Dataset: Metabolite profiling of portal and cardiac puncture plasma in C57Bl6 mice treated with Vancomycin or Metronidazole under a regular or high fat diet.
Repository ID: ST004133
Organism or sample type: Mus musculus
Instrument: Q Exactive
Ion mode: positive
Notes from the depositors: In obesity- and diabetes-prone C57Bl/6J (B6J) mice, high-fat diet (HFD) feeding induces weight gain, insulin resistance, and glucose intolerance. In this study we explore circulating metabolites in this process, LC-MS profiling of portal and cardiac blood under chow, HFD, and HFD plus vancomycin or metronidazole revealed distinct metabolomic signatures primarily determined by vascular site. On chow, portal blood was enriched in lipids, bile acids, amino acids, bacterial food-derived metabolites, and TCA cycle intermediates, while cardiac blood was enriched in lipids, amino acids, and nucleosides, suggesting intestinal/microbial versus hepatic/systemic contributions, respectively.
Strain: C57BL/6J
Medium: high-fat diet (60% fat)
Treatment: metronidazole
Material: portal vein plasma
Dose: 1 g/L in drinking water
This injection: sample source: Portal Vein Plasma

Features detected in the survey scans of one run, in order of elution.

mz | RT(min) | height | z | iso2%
78.045 | 6.25 | 2.2e6 | - | -
77.038 | 6.25 | 2.1e6 | - | -
454.076 | 6.26 | 2.7e6 | - | -
123.060 | 6.27 | 1.2e6 | - | -
580.091 | 6.28 | 1.6e6 | - | -
130.158 | 6.28 | 1.2e6 | - | -
398.030 | 6.28 | 1.9e6 | - | -
773.069 | 6.28 | 9.8e5 | - | -
706.099 | 6.28 | 8.5e5 | - | -
239.147 | 6.28 | 5.5e5 | - | -
626.076 | 6.29 | 2.3e6 | - | -
376.048 | 6.29 | 2.7e6 | - | -
127.021 | 6.29 | 2.2e6 | - | -
143.048 | 6.29 | 1.0e6 | - | -
127.019 | 6.29 | 1.0e6 | - | -
354.135 | 6.29 | 5.1e5 | - | -
108.011 | 6.30 | 2.5e6 | - | -
523.045 | 6.30 | 1.3e6 | - | -
144.981 | 6.30 | 7.9e5 | - | -
273.017 | 6.30 | 6.1e5 | - | -
309.178 | 6.30 | 5.6e5 | - | -
146.979 | 6.30 | 5.1e5 | - | -
628.071 | 6.30 | 4.8e5 | - | -
343.121 | 6.30 | 3.9e5 | - | -
129.020 | 6.30 | 1.9e5 | - | -
319.109 | 6.30 | 5.9e5 | - | -
627.076 | 6.30 | 5.4e5 | - | -
378.044 | 6.30 | 3.9e5 | - | -
278.209 | 6.30 | 3.1e5 | - | -
246.071 | 6.30 | 2.5e5 | - | -
136.083 | 6.31 | 9.0e5 | - | -
151.096 | 6.31 | 5.9e5 | - | -
253.039 | 6.31 | 3.5e5 | - | -
252.033 | 6.31 | 3.2e5 | - | -
300.199 | 6.31 | 2.8e5 | - | -
525.040 | 6.31 | 2.4e5 | - | -
254.127 | 6.31 | 2.2e5 | - | -
333.124 | 6.31 | 5.0e5 | - | -
168.051 | 6.31 | 2.3e5 | - | -
169.043 | 6.31 | 2.2e5 | - | -
149.999 | 6.32 | 4.7e5 | - | -
133.060 | 6.32 | 1.4e6 | - | -
503.293 | 6.32 | 8.2e5 | - | -
143.153 | 6.32 | 3.8e5 | - | -
189.029 | 6.32 | 1.7e5 | - | -
195.122 | 6.33 | 1.0e6 | - | -
286.272 | 6.33 | 5.1e5 | - | -
145.169 | 6.33 | 3.5e5 | - | -
341.081 | 6.33 | 2.5e5 | - | -
114.091 | 6.33 | 2.1e5 | - | -
199.041 | 6.33 | 1.8e5 | - | -
331.121 | 6.33 | 2.1e5 | - | -
136.086 | 6.33 | 2.0e5 | - | -
257.093 | 6.34 | 4.1e5 | - | -
111.091 | 6.34 | 2.1e5 | - | -
605.919 | 6.34 | 1.8e5 | 2 | -
146.153 | 6.34 | 1.7e5 | - | -
166.085 | 6.34 | 1.5e5 | - | -
169.985 | 6.34 | 9.6e5 | - | -
141.065 | 6.35 | 3.3e5 | - | -
87.055 | 6.35 | 2.0e5 | - | -
476.303 | 6.35 | 1.4e6 | - | -
81.017 | 6.35 | 1.1e6 | - | -
173.164 | 6.35 | 7.6e5 | 1 | -
139.122 | 6.35 | 4.6e5 | - | -
132.101 | 6.35 | 3.5e5 | - | -
218.063 | 6.35 | 3.0e5 | - | -
240.179 | 6.35 | 2.7e5 | - | -
196.153 | 6.35 | 2.3e5 | - | -
115.122 | 6.35 | 1.9e5 | - | -
327.065 | 6.36 | 2.0e6 | 1 | -
365.103 | 6.36 | 2.4e5 | - | -
155.042 | 6.36 | 1.6e5 | - | -
438.295 | 6.36 | 3.2e5 | 1 | -
349.119 | 6.36 | 2.3e5 | - | -
349.047 | 6.36 | 2.0e5 | - | -
477.307 | 6.36 | 3.2e5 | 1 | -
548.272 | 6.37 | 2.2e5 | 1 | -
126.054 | 6.37 | 2.0e5 | - | -
140.999 | 6.38 | 3.1e5 | - | -
261.129 | 6.38 | 1.7e5 | - | -
360.147 | 6.38 | 2.5e5 | - | -
481.259 | 6.38 | 2.2e5 | - | -
455.331 | 6.38 | 1.8e5 | - | -
565.279 | 6.39 | 6.2e5 | 1 | -
606.136 | 6.39 | 6.4e5 | - | -
281.111 | 6.39 | 2.5e5 | - | -
560.324 | 6.40 | 1.4e6 | - | -
158.026 | 6.40 | 9.0e5 | - | -
138.091 | 6.40 | 5.6e5 | - | -
167.153 | 6.40 | 4.0e5 | - | -
296.093 | 6.40 | 2.6e5 | - | -
627.124 | 6.40 | 2.3e5 | - | -
77.038 | 6.40 | 1.9e5 | - | -
121.064 | 6.40 | 1.1e6 | 1 | -
104.061 | 6.40 | 7.4e5 | - | -
504.304 | 6.40 | 6.5e5 | 1 | -
122.096 | 6.40 | 3.1e5 | - | -
544.166 | 6.40 | 2.7e5 | - | -
121.087 | 6.40 | 2.7e5 | - | -
173.200 | 6.40 | 2.6e5 | - | -
406.095 | 6.40 | 2.2e5 | - | -
198.096 | 6.40 | 1.8e5 | - | -
514.610 | 6.40 | 1.5e5 | 2 | -
425.078 | 6.41 | 2.1e6 | 1 | -
626.122 | 6.41 | 7.6e5 | - | -
561.327 | 6.41 | 4.6e5 | - | -
167.015 | 6.41 | 2.8e5 | - | -
524.272 | 6.41 | 2.2e5 | - | -
607.140 | 6.41 | 2.2e5 | - | -
615.130 | 6.41 | 2.0e5 | 2 | -
648.375 | 6.41 | 1.6e5 | - | -
220.062 | 6.42 | 2.1e5 | - | -
206.054 | 6.42 | 1.9e5 | - | -
130.108 | 6.42 | 1.5e5 | - | -
316.209 | 6.42 | 1.5e5 | - | -
480.306 | 6.42 | 2.3e6 | 1 | -
217.103 | 6.42 | 2.8e5 | - | -
427.073 | 6.42 | 2.4e5 | - | -
258.190 | 6.42 | 2.1e5 | - | -
246.015 | 6.43 | 1.1e6 | - | -
512.464 | 6.43 | 2.3e5 | - | -
128.081 | 6.43 | 2.1e5 | - | -
202.069 | 6.43 | 2.1e5 | - | -
193.096 | 6.43 | 2.1e5 | - | -
100.075 | 6.43 | 2.0e5 | - | -
256.174 | 6.43 | 1.9e5 | - | -
207.146 | 6.43 | 1.6e5 | - | -
447.060 | 6.43 | 1.9e5 | - | -
468.305 | 6.43 | 1.9e5 | - | -
244.225 | 6.44 | 2.6e5 | - | -
308.192 | 6.44 | 1.8e5 | - | -
264.050 | 6.45 | 7.8e5 | 1 | 6
272.231 | 6.45 | 2.7e5 | - | -
277.174 | 6.45 | 2.2e5 | - | -
204.044 | 6.45 | 8.3e5 | - | -
124.086 | 6.45 | 5.3e5 | - | -
285.288 | 6.45 | 2.1e5 | - | -
500.271 | 6.45 | 3.8e5 | 1 | -
711.266 | 6.45 | 1.9e5 | 1 | -
315.135 | 6.46 | 1.1e6 | 1 | -
220.135 | 6.46 | 1.9e5 | - | -
443.294 | 6.46 | 1.5e6 | 1 | -
441.279 | 6.46 | 4.5e5 | 1 | -
476.272 | 6.47 | 7.4e5 | - | -
385.376 | 6.47 | 3.2e5 | 1 | -
312.186 | 6.47 | 2.6e5 | - | -
762.459 | 6.48 | 5.1e5 | 1 | -
456.295 | 6.48 | 2.5e5 | - | -
120.080 | 6.48 | 1.6e6 | 1 | -
639.331 | 6.48 | 8.4e5 | 1 | -
617.349 | 6.48 | 7.0e5 | 1 | -
391.281 | 6.48 | 2.2e5 | - | -
477.275 | 6.48 | 1.7e5 | - | -
86.096 | 6.48 | 1.6e5 | - | -
353.142 | 6.49 | 8.7e5 | 1 | -
77.293 | 6.49 | 3.5e5 | - | -
661.312 | 6.49 | 2.4e5 | 1 | -
156.137 | 6.49 | 2.3e5 | - | -
90.275 | 6.49 | 2.2e5 | - | -
204.057 | 6.50 | 2.6e5 | - | -
254.196 | 6.50 | 1.8e5 | - | -
449.281 | 6.50 | 2.1e6 | 1 | -
409.288 | 6.50 | 2.0e6 | 1 | -
264.194 | 6.50 | 1.9e5 | - | -
367.267 | 6.50 | 1.8e5 | - | -
126.054 | 6.50 | 1.8e5 | - | -
198.184 | 6.51 | 4.8e5 | - | -
86.096 | 6.51 | 1.5e5 | - | -
128.106 | 6.51 | 4.3e5 | 1 | -
272.206 | 6.52 | 9.2e5 | 1 | -
171.148 | 6.52 | 6.4e5 | - | -
156.101 | 6.52 | 5.9e5 | - | -
106.823 | 6.52 | 3.5e5 | - | -
114.066 | 6.52 | 1.7e6 | - | -
100.111 | 6.52 | 6.3e5 | - | -
214.154 | 6.52 | 6.3e5 | 2 | -
218.047 | 6.52 | 2.2e5 | - | -
394.182 | 6.53 | 8.4e5 | - | -
146.153 | 6.53 | 3.1e5 | - | -
396.179 | 6.53 | 2.4e5 | - | -
365.113 | 6.53 | 1.8e5 | - | -
101.070 | 6.54 | 6.7e5 | - | -
173.077 | 6.54 | 3.3e5 | - | -
102.127 | 6.54 | 1.1e6 | - | -
171.185 | 6.54 | 6.3e5 | - | -
116.106 | 6.54 | 2.0e5 | - | -
87.055 | 6.54 | 1.8e5 | - | -
217.103 | 6.54 | 1.5e5 | - | -
123.091 | 6.54 | 2.1e5 | - | -
399.305 | 6.55 | 9.4e5 | 1 | -
90.976 | 6.55 | 4.2e5 | - | -
240.179 | 6.55 | 1.7e5 | - | -
204.038 | 6.56 | 2.4e5 | - | -
200.073 | 6.56 | 6.1e5 | - | -
357.345 | 6.56 | 1.9e5 | 1 | -
158.153 | 6.56 | 1.6e5 | - | -
201.068 | 6.57 | 4.0e5 | - | -
145.169 | 6.57 | 2.9e5 | - | -
456.402 | 6.57 | 2.7e5 | 1 | -
